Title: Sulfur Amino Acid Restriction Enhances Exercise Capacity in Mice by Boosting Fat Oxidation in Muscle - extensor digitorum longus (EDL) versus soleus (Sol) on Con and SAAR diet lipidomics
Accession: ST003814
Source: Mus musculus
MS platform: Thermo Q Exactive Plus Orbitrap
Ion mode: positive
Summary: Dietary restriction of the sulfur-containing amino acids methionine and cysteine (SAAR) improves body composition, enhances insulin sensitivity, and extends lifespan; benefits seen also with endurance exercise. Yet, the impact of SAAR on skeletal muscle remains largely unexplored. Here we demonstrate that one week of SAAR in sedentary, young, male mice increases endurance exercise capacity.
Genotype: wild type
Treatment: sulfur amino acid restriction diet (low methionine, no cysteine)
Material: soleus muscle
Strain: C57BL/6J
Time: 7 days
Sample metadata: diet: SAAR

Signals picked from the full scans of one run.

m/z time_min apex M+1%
788.751 17.71 4.5e5 -
652.660 17.71 4.4e5 -
665.570 17.71 4.2e5 -
792.670 17.71 3.6e5 -
841.757 17.71 3.5e5 -
257.226 17.71 3.4e5 -
409.330 17.73 3.1e6 22
577.518 17.73 2.0e6 51
756.612 17.73 1.7e6 54
724.643 17.73 1.2e6 48
867.705 17.73 8.5e5 60
952.758 17.73 7.3e5 53
770.628 17.73 6.4e5 63
810.681 17.73 4.7e5 -
932.825 17.73 4.7e5 -
796.665 17.73 4.2e5 -
577.502 17.73 4.1e5 -
683.171 17.73 3.8e5 -
591.395 17.73 3.2e5 -
958.806 17.75 1.4e6 59
892.759 17.75 1.1e6 52
594.617 17.75 8.3e5 49
577.591 17.75 7.2e5 43
664.696 17.75 6.7e5 54
547.471 17.75 6.1e5 -
793.610 17.75 5.5e5 64
792.604 17.75 4.4e5 -
954.811 17.75 4.1e5 -
935.729 17.78 2.8e6 62
884.732 17.78 2.6e6 59
529.461 17.78 2.0e6 39
468.382 17.78 4.7e5 -
778.655 17.78 3.9e5 -
437.362 17.78 3.9e5 -
874.726 17.78 3.6e5 -
664.659 17.80 1.2e6 -
749.546 17.80 6.0e5 -
863.536 17.80 5.7e5 -
826.670 17.80 5.1e5 -
772.622 17.80 4.7e5 -
800.653 17.80 4.4e5 -
860.878 17.80 4.1e5 -
978.774 17.80 3.9e5 55
736.644 17.82 3.2e6 51
713.567 17.82 1.9e6 41
575.503 17.82 1.6e6 47
780.670 17.82 9.3e5 50
749.639 17.82 6.7e5 45
919.736 17.82 4.3e5 -
786.414 17.82 4.3e5 -
751.662 17.82 3.5e5 -
709.214 17.82 3.3e5 -
786.651 17.85 1.3e6 58
852.728 17.85 8.9e5 -
300.231 17.85 6.3e5 -
773.640 17.85 6.2e5 49
782.628 17.85 4.4e5 -
784.456 17.85 4.3e5 -
810.493 17.85 3.3e5 -
930.956 17.85 3.2e5 75
758.628 17.87 1.6e6 47
814.669 17.87 1.4e6 59
847.737 17.87 1.0e6 52
918.775 17.87 1.0e6 66
699.547 17.87 1.0e6 48
893.720 17.87 8.9e5 67
885.714 17.87 8.6e5 -
800.669 17.87 8.3e5 60
435.346 17.87 6.0e5 -
314.247 17.87 4.5e5 -
423.455 17.87 4.1e5 -
828.650 17.87 4.0e5 -
900.741 17.89 9.2e5 58
829.727 17.89 8.0e5 -
573.487 17.89 4.7e5 -
950.836 17.89 4.1e5 64
783.630 17.89 4.0e5 -
980.826 17.91 5.1e5 -
873.754 17.91 4.1e5 -
816.706 17.94 2.0e6 59
818.720 17.94 1.4e6 53
962.837 17.94 1.1e6 56
589.481 17.94 1.1e6 -
762.660 17.94 1.0e6 52
843.706 17.94 8.1e5 64
601.518 17.94 5.8e5 36
936.819 17.94 4.1e5 -
933.828 17.94 3.3e5 -
602.492 17.96 2.5e6 44
911.730 17.96 1.8e6 62
988.853 17.96 1.4e6 65
956.790 17.96 8.5e5 76
739.584 17.96 6.2e5 59
522.560 17.96 6.0e5 -
369.351 17.96 4.3e5 -
948.822 17.96 4.0e5 74
255.210 17.96 3.4e5 -
852.764 17.96 3.4e5 58
878.744 17.98 2.9e6 -
271.241 17.98 1.6e6 25
930.810 17.98 9.6e5 61
532.411 17.98 8.6e5 -
784.645 17.98 8.2e5 52
437.471 17.98 5.1e5 -
746.628 18.01 2.9e6 51
626.571 18.01 9.4e5 40
976.853 18.01 9.3e5 61
613.447 18.01 7.8e5 41
962.678 18.01 7.4e5 72
869.721 18.03 1.8e6 60
855.743 18.03 1.7e6 65
527.482 18.03 9.8e5 35
954.774 18.03 8.7e5 59
878.779 18.03 7.6e5 62
790.836 18.03 7.1e5 71
636.665 18.03 6.8e5 43
830.725 18.03 6.6e5 51
976.693 18.03 4.6e5 67
960.821 18.05 1.4e6 58
942.811 18.05 8.2e5 -
553.519 18.05 4.7e5 -
894.774 18.05 3.4e5 -
934.751 18.05 3.2e5 -
570.545 18.08 5.7e5 -
705.602 18.08 4.6e5 -
678.676 18.08 4.4e5 -
842.721 18.08 3.8e5 -
937.745 18.10 1.9e6 63
583.425 18.10 1.6e6 39
772.644 18.10 1.5e6 54
551.503 18.10 1.1e6 38
842.665 18.10 8.0e5 60
823.738 18.10 5.4e5 -
689.568 18.10 4.7e5 -
882.777 18.12 2.9e6 60
768.707 18.12 1.8e6 49
956.826 18.12 1.5e6 68
740.676 18.12 1.2e6 56
529.461 18.12 5.9e5 -
904.795 18.15 8.6e5 62
980.790 18.15 4.9e5 53
584.560 18.15 4.8e5 -
609.637 18.15 3.7e5 -
738.659 18.17 2.5e6 54
958.806 18.17 1.3e6 70
411.346 18.17 1.3e6 31
849.754 18.17 1.3e6 58
478.316 18.17 1.2e6 -
948.856 18.17 1.2e6 61
920.790 18.17 8.1e5 60
968.827 18.17 7.7e5 79
936.857 18.17 6.5e5 67
591.607 18.17 6.4e5 41
854.743 18.17 5.1e5 -
923.846 18.17 3.8e5 -
874.750 18.17 3.8e5 -
748.644 18.19 3.1e6 46
759.671 18.19 2.6e6 49
577.518 18.19 2.4e6 34
895.737 18.19 1.8e6 64
715.583 18.19 1.4e6 48
437.362 18.19 1.3e6 33
982.842 18.19 9.8e5 66
933.829 18.19 8.1e5 -
906.810 18.19 7.3e5 62
782.685 18.19 6.8e5 60
743.676 18.19 6.6e5 44
888.708 18.19 5.9e5 53
921.751 18.19 5.1e5 66
953.790 18.19 3.3e5 -
784.728 18.22 1.8e6 59
974.872 18.22 8.5e5 -
940.795 18.22 7.1e5 80
752.675 18.22 6.8e5 53
806.685 18.22 5.8e5 58
857.758 18.22 5.1e5 -
790.703 18.22 4.8e5 -
913.745 18.22 4.3e5 -
748.682 18.22 4.2e5 -
994.842 18.22 4.0e5 -
604.496 18.22 3.3e5 -
624.639 18.22 3.2e5 -
522.560 18.24 8.9e5 32
678.711 18.24 7.0e5 58
917.719 18.24 5.0e5 50
251.164 18.24 4.4e5 -
693.730 18.24 3.8e5 -
625.587 18.24 3.6e5 -
680.690 18.24 3.3e5 -
800.667 18.26 2.1e6 70
681.418 18.26 1.4e6 50
764.675 18.26 1.2e6 55
528.477 18.26 1.1e6 47
511.450 18.26 1.1e6 44
647.984 18.26 1.1e6 44
772.635 18.26 8.6e5 60
605.623 18.26 7.5e5 41
845.721 18.26 7.2e5 -
875.769 18.26 7.1e5 -
288.289 18.26 6.4e5 -
